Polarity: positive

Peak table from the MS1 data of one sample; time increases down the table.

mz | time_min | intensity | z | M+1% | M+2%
576.635 | 15.99 | 3.4e4 | - | - | -
598.680 | 15.99 | 3.3e4 | - | - | -
234.865 | 15.99 | 3.3e4 | - | - | -
238.875 | 16.02 | 6.5e5 | - | - | -
738.656 | 16.02 | 6.3e5 | - | - | -
372.751 | 16.02 | 5.6e5 | - | - | -
576.700 | 16.02 | 5.3e5 | 1 | 8 | 45
676.656 | 16.02 | 5.2e5 | 1 | 8 | 62
176.867 | 16.02 | 4.1e5 | - | - | -
740.654 | 16.02 | 3.3e5 | - | - | -
140.917 | 16.02 | 3.0e5 | - | - | -
454.697 | 16.02 | 2.4e5 | - | - | -
176.882 | 16.02 | 2.3e5 | - | - | -
614.655 | 16.02 | 1.9e5 | - | - | -
176.886 | 16.02 | 1.7e5 | - | - | -
878.567 | 16.02 | 1.6e5 | - | - | -
240.873 | 16.02 | 1.5e5 | - | - | -
554.653 | 16.02 | 1.4e5 | - | - | -
590.612 | 16.02 | 1.3e5 | - | - | -
516.698 | 16.02 | 1.1e5 | - | - | -
716.609 | 16.02 | 1.0e5 | - | - | -
189.052 | 16.02 | 9.2e4 | - | - | -
280.827 | 16.02 | 9.1e4 | - | - | -
592.608 | 16.02 | 9.0e4 | - | - | -
722.681 | 16.02 | 8.6e4 | - | - | -
210.089 | 16.02 | 8.5e4 | - | - | -
940.566 | 16.02 | 8.2e4 | - | - | -
978.522 | 16.02 | 8.1e4 | - | - | -
842.609 | 16.02 | 8.0e4 | - | - | -
176.891 | 16.02 | 7.3e4 | - | - | -
342.828 | 16.02 | 7.1e4 | - | - | -
880.564 | 16.02 | 6.9e4 | - | - | -
442.784 | 16.02 | 6.6e4 | - | - | -
70.966 | 16.02 | 6.2e4 | - | - | -
914.524 | 16.02 | 5.7e4 | - | - | -
854.521 | 16.02 | 5.6e4 | - | - | -
860.594 | 16.02 | 5.0e4 | - | - | -
976.523 | 16.02 | 5.0e4 | - | - | -
250.807 | 16.02 | 4.5e4 | - | - | -
103.930 | 16.02 | 4.4e4 | - | - | -
